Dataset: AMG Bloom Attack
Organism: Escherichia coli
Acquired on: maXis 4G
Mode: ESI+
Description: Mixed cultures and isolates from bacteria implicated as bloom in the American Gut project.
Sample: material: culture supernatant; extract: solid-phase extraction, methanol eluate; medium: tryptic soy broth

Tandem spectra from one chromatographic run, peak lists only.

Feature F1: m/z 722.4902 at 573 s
mz: 251.0468, int: 338 / mz: 327.0797, int: 434 / mz: 383.1474, int: 303 / mz: 439.2038, int: 606 / mz: 495.2697, int: 728 / mz: 496.2724, int: 390 / mz: 551.3307, int: 213 / mz: 663.4566, int: 999 / mz: 664.4636, int: 763 / mz: 685.4416, int: 384

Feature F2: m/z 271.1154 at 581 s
mz: 88.0829, int: 139 / mz: 102.0906, int: 163 / mz: 164.0419, int: 154 / mz: 186.1031, int: 154 / mz: 197.1544, int: 86 / mz: 213.0605, int: 101 / mz: 226.1245, int: 86 / mz: 254.2467, int: 144 / mz: 269.2715, int: 144 / mz: 271.1128, int: 999

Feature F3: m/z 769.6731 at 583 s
mz: 179.0009, int: 96 / mz: 180.9796, int: 85 / mz: 194.9960, int: 113 / mz: 197.0121, int: 215 / mz: 198.9893, int: 102 / mz: 213.0063, int: 186 / mz: 214.9868, int: 77 / mz: 229.0010, int: 197 / mz: 247.0118, int: 67 / mz: 769.6729, int: 999

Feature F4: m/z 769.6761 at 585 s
mz: 178.9998, int: 103 / mz: 180.9805, int: 88 / mz: 194.9957, int: 185 / mz: 197.0114, int: 210 / mz: 198.9912, int: 91 / mz: 213.0065, int: 249 / mz: 214.9868, int: 99 / mz: 229.0020, int: 220 / mz: 247.0132, int: 91 / mz: 769.6729, int: 999

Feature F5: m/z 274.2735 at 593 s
mz: 88.0670, int: 76 / mz: 187.1405, int: 99 / mz: 220.2077, int: 52 / mz: 230.1385, int: 204 / mz: 232.8769, int: 71 / mz: 256.2619, int: 185 / mz: 274.2762, int: 999

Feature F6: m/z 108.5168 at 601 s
mz: 74.9370, int: 123 / mz: 78.9955, int: 85 / mz: 87.0042, int: 156 / mz: 88.0030, int: 225 / mz: 96.0090, int: 225 / mz: 97.0101, int: 639 / mz: 98.0123, int: 476 / mz: 100.0163, int: 140 / mz: 106.0139, int: 999 / mz: 107.0079, int: 118

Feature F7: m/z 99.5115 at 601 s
mz: 78.9984, int: 73 / mz: 79.9957, int: 36 / mz: 84.9466, int: 24 / mz: 88.0038, int: 535 / mz: 89.0009, int: 77 / mz: 89.0796, int: 21 / mz: 97.0086, int: 999 / mz: 98.0056, int: 232

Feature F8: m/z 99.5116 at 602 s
mz: 87.0036, int: 95 / mz: 88.0040, int: 437 / mz: 89.0009, int: 60 / mz: 92.9971, int: 30 / mz: 96.0081, int: 57 / mz: 97.0082, int: 999 / mz: 97.0299, int: 20 / mz: 98.0071, int: 245

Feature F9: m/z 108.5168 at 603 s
mz: 77.9968, int: 103 / mz: 85.0064, int: 36 / mz: 86.0042, int: 83 / mz: 87.0034, int: 940 / mz: 95.0082, int: 25 / mz: 96.0081, int: 999 / mz: 97.0090, int: 171 / mz: 98.0113, int: 107 / mz: 105.0137, int: 100 / mz: 106.0146, int: 27

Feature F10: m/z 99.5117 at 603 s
mz: 79.0010, int: 72 / mz: 87.0038, int: 670 / mz: 88.0036, int: 345 / mz: 88.0202, int: 101 / mz: 89.0035, int: 48 / mz: 90.9463, int: 50 / mz: 92.9476, int: 60 / mz: 96.0080, int: 552 / mz: 97.0090, int: 999 / mz: 98.0064, int: 158

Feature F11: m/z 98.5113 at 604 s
mz: 77.9981, int: 34 / mz: 78.9973, int: 21 / mz: 86.0036, int: 43 / mz: 87.0030, int: 999 / mz: 88.0022, int: 62 / mz: 88.0204, int: 22 / mz: 90.9463, int: 48 / mz: 95.0103, int: 49 / mz: 96.0087, int: 925 / mz: 97.0084, int: 257

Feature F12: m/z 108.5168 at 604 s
mz: 77.9982, int: 95 / mz: 82.9970, int: 23 / mz: 86.0064, int: 115 / mz: 87.0031, int: 999 / mz: 90.9496, int: 31 / mz: 95.0104, int: 56 / mz: 96.0083, int: 879 / mz: 99.0125, int: 32 / mz: 104.0178, int: 30 / mz: 105.0142, int: 82

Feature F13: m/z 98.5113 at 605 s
mz: 77.9994, int: 27 / mz: 86.0066, int: 35 / mz: 87.0033, int: 999 / mz: 88.0044, int: 25 / mz: 88.0221, int: 22 / mz: 88.9502, int: 25 / mz: 90.9460, int: 46 / mz: 95.0109, int: 66 / mz: 96.0082, int: 810 / mz: 97.0084, int: 138

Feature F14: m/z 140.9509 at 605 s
mz: 90.9467, int: 140 / mz: 107.9492, int: 91 / mz: 113.9636, int: 123 / mz: 117.9444, int: 43 / mz: 118.9413, int: 116 / mz: 128.9378, int: 39 / mz: 130.9657, int: 47 / mz: 131.9731, int: 64 / mz: 136.9533, int: 78 / mz: 140.9502, int: 999

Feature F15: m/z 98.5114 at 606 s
mz: 77.9972, int: 61 / mz: 86.0054, int: 75 / mz: 87.0034, int: 999 / mz: 88.0041, int: 31 / mz: 90.9464, int: 36 / mz: 95.0100, int: 43 / mz: 96.0084, int: 893 / mz: 97.0082, int: 91

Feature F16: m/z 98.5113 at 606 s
mz: 77.9980, int: 68 / mz: 86.0053, int: 38 / mz: 87.0034, int: 999 / mz: 88.0045, int: 24 / mz: 90.9463, int: 44 / mz: 95.0097, int: 56 / mz: 96.0084, int: 911 / mz: 97.0058, int: 32

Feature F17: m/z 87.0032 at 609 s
mz: 75.0078, int: 58 / mz: 76.9937, int: 109 / mz: 87.0036, int: 999

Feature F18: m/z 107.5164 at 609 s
mz: 77.0000, int: 78 / mz: 86.0061, int: 982 / mz: 87.0033, int: 450 / mz: 88.9323, int: 83 / mz: 88.9522, int: 114 / mz: 93.0202, int: 348 / mz: 94.0111, int: 90 / mz: 95.0110, int: 999 / mz: 96.0090, int: 530 / mz: 97.0104, int: 83

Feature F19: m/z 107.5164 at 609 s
mz: 75.0072, int: 61 / mz: 77.0002, int: 230 / mz: 86.0052, int: 894 / mz: 87.0026, int: 222 / mz: 88.9512, int: 54 / mz: 90.9010, int: 54 / mz: 93.0192, int: 276 / mz: 95.0108, int: 999 / mz: 96.0099, int: 572 / mz: 97.0050, int: 89

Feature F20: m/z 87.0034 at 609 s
mz: 75.0082, int: 426 / mz: 80.0128, int: 557 / mz: 84.0116, int: 606 / mz: 87.0065, int: 999

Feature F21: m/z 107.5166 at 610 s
mz: 77.9982, int: 78 / mz: 84.0132, int: 67 / mz: 86.0063, int: 986 / mz: 86.9986, int: 106 / mz: 91.9368, int: 80 / mz: 93.0174, int: 93 / mz: 95.0113, int: 999 / mz: 96.0108, int: 555 / mz: 97.0112, int: 65 / mz: 98.9077, int: 78

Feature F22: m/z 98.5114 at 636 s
mz: 77.9983, int: 140 / mz: 82.9928, int: 111 / mz: 87.0041, int: 999 / mz: 88.0216, int: 84 / mz: 90.9459, int: 62 / mz: 95.0109, int: 74 / mz: 95.9772, int: 59 / mz: 96.0076, int: 519 / mz: 97.0081, int: 76

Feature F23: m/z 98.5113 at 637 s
mz: 77.9950, int: 53 / mz: 86.0059, int: 214 / mz: 87.0029, int: 752 / mz: 87.0636, int: 53 / mz: 88.0040, int: 67 / mz: 89.0221, int: 39 / mz: 95.0089, int: 94 / mz: 96.0088, int: 999 / mz: 96.0722, int: 77 / mz: 97.0095, int: 88

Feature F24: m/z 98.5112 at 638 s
mz: 77.9977, int: 68 / mz: 87.0040, int: 999 / mz: 87.0274, int: 87 / mz: 88.0033, int: 90 / mz: 95.0120, int: 87 / mz: 96.0073, int: 784

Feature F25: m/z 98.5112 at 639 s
mz: 86.0064, int: 94 / mz: 87.0033, int: 999 / mz: 88.0008, int: 60 / mz: 88.0230, int: 130 / mz: 95.0151, int: 60 / mz: 96.0087, int: 762

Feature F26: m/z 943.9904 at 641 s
mz: 211.1474, int: 115 / mz: 411.1109, int: 139 / mz: 467.7686, int: 175 / mz: 628.5898, int: 143 / mz: 687.2333, int: 127 / mz: 712.1790, int: 127 / mz: 751.5621, int: 167 / mz: 782.6531, int: 127 / mz: 827.0102, int: 123 / mz: 943.9897, int: 999

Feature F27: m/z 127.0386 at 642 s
mz: 84.9584, int: 270 / mz: 99.0465, int: 37 / mz: 109.0271, int: 246 / mz: 110.9727, int: 89 / mz: 111.1269, int: 89 / mz: 120.9792, int: 55 / mz: 127.0361, int: 999

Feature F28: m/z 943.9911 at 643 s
mz: 197.1298, int: 134 / mz: 433.0754, int: 116 / mz: 433.3028, int: 102 / mz: 479.2100, int: 81 / mz: 513.6753, int: 95 / mz: 589.9357, int: 88 / mz: 593.1660, int: 88 / mz: 622.2783, int: 113 / mz: 762.6437, int: 109 / mz: 943.9904, int: 999

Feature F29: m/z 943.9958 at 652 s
mz: 124.0479, int: 101 / mz: 269.0581, int: 111 / mz: 387.8517, int: 118 / mz: 479.8814, int: 101 / mz: 631.7993, int: 118 / mz: 644.7402, int: 115 / mz: 689.7709, int: 118 / mz: 748.9572, int: 91 / mz: 758.0842, int: 95 / mz: 943.9907, int: 999

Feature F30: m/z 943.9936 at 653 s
mz: 321.0190, int: 88 / mz: 354.9565, int: 80 / mz: 365.0256, int: 102 / mz: 366.3040, int: 83 / mz: 470.4440, int: 97 / mz: 548.2621, int: 83 / mz: 653.3798, int: 88 / mz: 654.3817, int: 83 / mz: 754.6639, int: 111 / mz: 943.9966, int: 999

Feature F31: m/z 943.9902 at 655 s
mz: 212.0396, int: 102 / mz: 358.2988, int: 109 / mz: 456.7869, int: 116 / mz: 479.6868, int: 106 / mz: 592.0448, int: 99 / mz: 592.7578, int: 99 / mz: 610.0286, int: 116 / mz: 638.5307, int: 116 / mz: 662.8068, int: 116 / mz: 943.9885, int: 999

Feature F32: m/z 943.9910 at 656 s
mz: 233.1323, int: 148 / mz: 450.9424, int: 104 / mz: 511.4003, int: 126 / mz: 539.0220, int: 96 / mz: 609.2527, int: 96 / mz: 672.9246, int: 130 / mz: 709.8779, int: 117 / mz: 773.8094, int: 122 / mz: 832.1894, int: 165 / mz: 943.9865, int: 999

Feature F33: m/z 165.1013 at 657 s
mz: 84.9568, int: 217 / mz: 94.0621, int: 107 / mz: 117.9589, int: 122 / mz: 121.0781, int: 194 / mz: 122.0830, int: 138 / mz: 123.0892, int: 115 / mz: 135.0881, int: 190 / mz: 143.9962, int: 261 / mz: 144.9580, int: 138 / mz: 165.1039, int: 999

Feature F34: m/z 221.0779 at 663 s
mz: 131.0415, int: 96 / mz: 171.0174, int: 78 / mz: 177.9384, int: 70 / mz: 180.9953, int: 141 / mz: 196.0028, int: 81 / mz: 196.9337, int: 133 / mz: 200.0014, int: 126 / mz: 208.7679, int: 141 / mz: 212.9437, int: 104 / mz: 221.0758, int: 999

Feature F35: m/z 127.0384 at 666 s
mz: 81.0356, int: 156 / mz: 84.9536, int: 217 / mz: 85.9386, int: 98 / mz: 89.9374, int: 49 / mz: 93.0157, int: 127 / mz: 109.0258, int: 254 / mz: 113.9664, int: 106 / mz: 127.0405, int: 999

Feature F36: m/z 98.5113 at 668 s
mz: 77.9991, int: 120 / mz: 79.0170, int: 67 / mz: 87.0031, int: 539 / mz: 87.0944, int: 123 / mz: 88.0210, int: 60 / mz: 90.9462, int: 39 / mz: 96.0084, int: 999

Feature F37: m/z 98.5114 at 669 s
mz: 77.9979, int: 95 / mz: 78.9977, int: 51 / mz: 79.0193, int: 119 / mz: 87.0043, int: 999 / mz: 87.1059, int: 106 / mz: 89.0250, int: 126 / mz: 96.0090, int: 835

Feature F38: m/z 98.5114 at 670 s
mz: 86.0023, int: 124 / mz: 87.0040, int: 450 / mz: 95.9864, int: 103 / mz: 96.0094, int: 999

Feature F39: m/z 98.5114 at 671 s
mz: 86.0051, int: 347 / mz: 87.0036, int: 999 / mz: 95.0090, int: 60 / mz: 96.0089, int: 754

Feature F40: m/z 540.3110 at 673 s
mz: 200.1385, int: 825 / mz: 201.1447, int: 530 / mz: 215.1410, int: 999 / mz: 216.1462, int: 283 / mz: 228.1352, int: 387 / mz: 316.1875, int: 241 / mz: 409.2436, int: 222 / mz: 498.4902, int: 265 / mz: 507.5054, int: 609 / mz: 537.3013, int: 244

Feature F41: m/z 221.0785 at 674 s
mz: 119.0688, int: 148 / mz: 126.0304, int: 99 / mz: 163.0374, int: 111 / mz: 163.0876, int: 86 / mz: 177.9828, int: 99 / mz: 185.0269, int: 127 / mz: 190.8628, int: 90 / mz: 193.9294, int: 90 / mz: 211.1447, int: 169 / mz: 221.0791, int: 999

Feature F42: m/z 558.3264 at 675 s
mz: 126.0512, int: 47 / mz: 194.9889, int: 45 / mz: 199.1499, int: 77 / mz: 229.1585, int: 45 / mz: 263.1349, int: 123 / mz: 264.1436, int: 59 / mz: 360.1917, int: 999 / mz: 361.1986, int: 260 / mz: 431.2373, int: 66 / mz: 556.2137, int: 50

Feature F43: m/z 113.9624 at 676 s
mz: 90.9463, int: 862 / mz: 99.0036, int: 96 / mz: 102.0117, int: 104 / mz: 108.9318, int: 96 / mz: 108.9578, int: 374 / mz: 113.9636, int: 999

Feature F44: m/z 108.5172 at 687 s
mz: 75.0088, int: 121 / mz: 77.9987, int: 83 / mz: 82.9928, int: 118 / mz: 87.0040, int: 999 / mz: 95.0114, int: 166 / mz: 96.0065, int: 384 / mz: 99.0117, int: 97

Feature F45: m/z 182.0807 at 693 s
mz: 85.0250, int: 148 / mz: 97.9707, int: 157 / mz: 138.0726, int: 214 / mz: 139.0580, int: 175 / mz: 139.0854, int: 188 / mz: 156.0662, int: 222 / mz: 159.9701, int: 314 / mz: 164.0710, int: 205 / mz: 169.0479, int: 153 / mz: 182.0827, int: 999

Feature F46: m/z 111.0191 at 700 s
mz: 88.0029, int: 534 / mz: 89.0028, int: 98 / mz: 92.9933, int: 106 / mz: 93.9975, int: 144 / mz: 96.0101, int: 204 / mz: 97.0074, int: 999 / mz: 98.0068, int: 375 / mz: 100.0125, int: 250 / mz: 106.0136, int: 900 / mz: 109.0213, int: 110

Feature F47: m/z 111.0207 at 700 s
mz: 78.9986, int: 104 / mz: 87.0037, int: 90 / mz: 88.0032, int: 205 / mz: 89.0005, int: 274 / mz: 96.0105, int: 191 / mz: 97.0092, int: 999 / mz: 98.0050, int: 270 / mz: 106.0136, int: 552

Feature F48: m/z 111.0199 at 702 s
mz: 77.9966, int: 139 / mz: 88.0028, int: 935 / mz: 89.0014, int: 191 / mz: 96.0079, int: 111 / mz: 97.0084, int: 565 / mz: 98.0070, int: 374 / mz: 99.0070, int: 195 / mz: 101.0105, int: 163 / mz: 106.0131, int: 999 / mz: 109.0199, int: 119

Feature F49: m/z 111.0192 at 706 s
mz: 88.0033, int: 388 / mz: 88.9977, int: 199 / mz: 97.0090, int: 999 / mz: 97.0593, int: 95 / mz: 98.0079, int: 140 / mz: 100.0146, int: 55 / mz: 102.9558, int: 51 / mz: 106.0159, int: 343 / mz: 107.0110, int: 302 / mz: 109.0190, int: 111

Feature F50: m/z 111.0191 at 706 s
mz: 78.9982, int: 87 / mz: 87.0044, int: 137 / mz: 88.0028, int: 304 / mz: 89.0011, int: 351 / mz: 96.0087, int: 77 / mz: 97.0095, int: 924 / mz: 98.0063, int: 416 / mz: 106.0137, int: 999 / mz: 107.0113, int: 95 / mz: 109.0168, int: 145

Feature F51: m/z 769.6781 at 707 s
mz: 179.0000, int: 258 / mz: 180.9814, int: 128 / mz: 194.9969, int: 412 / mz: 197.0119, int: 385 / mz: 198.9920, int: 195 / mz: 210.9898, int: 208 / mz: 213.0057, int: 440 / mz: 214.9884, int: 127 / mz: 229.0025, int: 355 / mz: 769.6727, int: 999

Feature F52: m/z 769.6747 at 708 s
mz: 179.0003, int: 82 / mz: 180.9808, int: 82 / mz: 194.9958, int: 217 / mz: 197.0111, int: 238 / mz: 198.9869, int: 134 / mz: 213.0075, int: 168 / mz: 214.9862, int: 118 / mz: 229.0004, int: 168 / mz: 247.0096, int: 87 / mz: 769.6746, int: 999

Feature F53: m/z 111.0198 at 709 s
mz: 87.0040, int: 139 / mz: 88.0028, int: 595 / mz: 88.9981, int: 117 / mz: 96.0871, int: 96 / mz: 97.0075, int: 715 / mz: 98.0051, int: 385 / mz: 100.0186, int: 157 / mz: 101.0086, int: 96 / mz: 106.0144, int: 999 / mz: 107.0117, int: 96

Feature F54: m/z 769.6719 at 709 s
mz: 179.0013, int: 313 / mz: 180.9792, int: 187 / mz: 194.9933, int: 317 / mz: 197.0118, int: 637 / mz: 198.9909, int: 257 / mz: 213.0070, int: 478 / mz: 214.9863, int: 279 / mz: 229.0008, int: 471 / mz: 247.0094, int: 202 / mz: 769.6762, int: 999

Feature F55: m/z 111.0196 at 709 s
mz: 87.0029, int: 141 / mz: 88.0041, int: 999 / mz: 88.9994, int: 429 / mz: 90.0021, int: 185 / mz: 97.0094, int: 970 / mz: 98.0056, int: 214 / mz: 100.0100, int: 292 / mz: 106.0155, int: 736 / mz: 107.0146, int: 156 / mz: 109.0193, int: 146

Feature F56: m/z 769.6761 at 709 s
mz: 180.9864, int: 87 / mz: 194.9962, int: 120 / mz: 197.0111, int: 366 / mz: 198.9923, int: 87 / mz: 210.9912, int: 124 / mz: 213.0063, int: 242 / mz: 214.9879, int: 136 / mz: 228.9992, int: 297 / mz: 247.0133, int: 93 / mz: 769.6760, int: 999

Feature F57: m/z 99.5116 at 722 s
mz: 74.9286, int: 61 / mz: 88.0000, int: 186 / mz: 92.9492, int: 88 / mz: 94.9498, int: 61 / mz: 97.0089, int: 999 / mz: 98.0079, int: 301

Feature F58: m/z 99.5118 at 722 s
mz: 78.9969, int: 78 / mz: 88.0040, int: 141 / mz: 97.0087, int: 999

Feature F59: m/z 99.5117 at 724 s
mz: 78.9994, int: 59 / mz: 88.0040, int: 325 / mz: 88.9962, int: 54 / mz: 89.0076, int: 54 / mz: 97.0092, int: 999 / mz: 97.0507, int: 36 / mz: 98.0064, int: 190

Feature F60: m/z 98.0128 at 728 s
mz: 87.0027, int: 999 / mz: 88.0038, int: 410 / mz: 96.0113, int: 616 / mz: 98.0153, int: 223

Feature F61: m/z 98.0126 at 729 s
mz: 86.9973, int: 365 / mz: 88.0049, int: 999 / mz: 88.0236, int: 634 / mz: 96.0089, int: 476

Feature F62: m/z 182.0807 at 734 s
mz: 97.9742, int: 208 / mz: 110.0618, int: 156 / mz: 113.9624, int: 151 / mz: 119.9497, int: 151 / mz: 141.9624, int: 125 / mz: 150.9475, int: 130 / mz: 159.9688, int: 640 / mz: 160.9846, int: 143 / mz: 164.0688, int: 355 / mz: 182.0833, int: 999

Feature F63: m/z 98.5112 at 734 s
mz: 86.0050, int: 95 / mz: 87.0032, int: 569 / mz: 88.0226, int: 95 / mz: 92.9473, int: 108 / mz: 95.0106, int: 82 / mz: 96.0086, int: 999 / mz: 97.0095, int: 282

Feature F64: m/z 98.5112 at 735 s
mz: 77.9976, int: 86 / mz: 86.0010, int: 73 / mz: 86.9657, int: 82 / mz: 87.0027, int: 999 / mz: 88.9961, int: 86 / mz: 89.9497, int: 89 / mz: 90.9490, int: 128 / mz: 95.0060, int: 79 / mz: 96.0082, int: 626 / mz: 97.0096, int: 208

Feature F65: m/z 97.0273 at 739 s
mz: 75.0087, int: 85 / mz: 77.0116, int: 89 / mz: 82.9980, int: 80 / mz: 86.0050, int: 64 / mz: 87.0033, int: 999 / mz: 95.0253, int: 82

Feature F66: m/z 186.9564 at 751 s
mz: 128.9486, int: 172 / mz: 131.9714, int: 202 / mz: 143.0611, int: 192 / mz: 146.9610, int: 221 / mz: 152.0659, int: 197 / mz: 163.1079, int: 217 / mz: 165.0079, int: 202 / mz: 169.1180, int: 192 / mz: 173.0803, int: 217 / mz: 181.9504, int: 999

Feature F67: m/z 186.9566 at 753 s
mz: 97.0416, int: 178 / mz: 107.9494, int: 289 / mz: 158.1013, int: 216 / mz: 159.0930, int: 178 / mz: 159.9624, int: 305 / mz: 163.9404, int: 328 / mz: 164.9803, int: 255 / mz: 181.9504, int: 999 / mz: 181.9876, int: 216 / mz: 185.0239, int: 172

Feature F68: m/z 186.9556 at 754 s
mz: 118.9467, int: 169 / mz: 123.9446, int: 161 / mz: 131.9783, int: 169 / mz: 135.9431, int: 165 / mz: 136.9509, int: 287 / mz: 141.9553, int: 195 / mz: 146.9577, int: 330 / mz: 153.9471, int: 191 / mz: 163.9360, int: 291 / mz: 181.9495, int: 999

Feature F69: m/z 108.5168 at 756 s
mz: 78.0005, int: 69 / mz: 82.9955, int: 57 / mz: 86.0066, int: 305 / mz: 87.0026, int: 999 / mz: 88.0204, int: 51 / mz: 95.0111, int: 71 / mz: 96.0089, int: 444 / mz: 103.0183, int: 53 / mz: 105.0146, int: 241 / mz: 106.0322, int: 84

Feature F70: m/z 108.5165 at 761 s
mz: 78.0015, int: 131 / mz: 86.0082, int: 91 / mz: 87.0026, int: 991 / mz: 88.0199, int: 93 / mz: 90.9130, int: 69 / mz: 95.0109, int: 96 / mz: 95.9824, int: 75 / mz: 96.0078, int: 999 / mz: 97.0132, int: 88 / mz: 105.0105, int: 222

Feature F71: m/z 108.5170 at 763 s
mz: 87.0035, int: 999 / mz: 90.9456, int: 46 / mz: 95.0106, int: 144 / mz: 96.0085, int: 940

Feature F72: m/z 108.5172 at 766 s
mz: 77.9974, int: 459 / mz: 87.0014, int: 999 / mz: 90.9886, int: 237 / mz: 95.0117, int: 222 / mz: 96.0075, int: 326
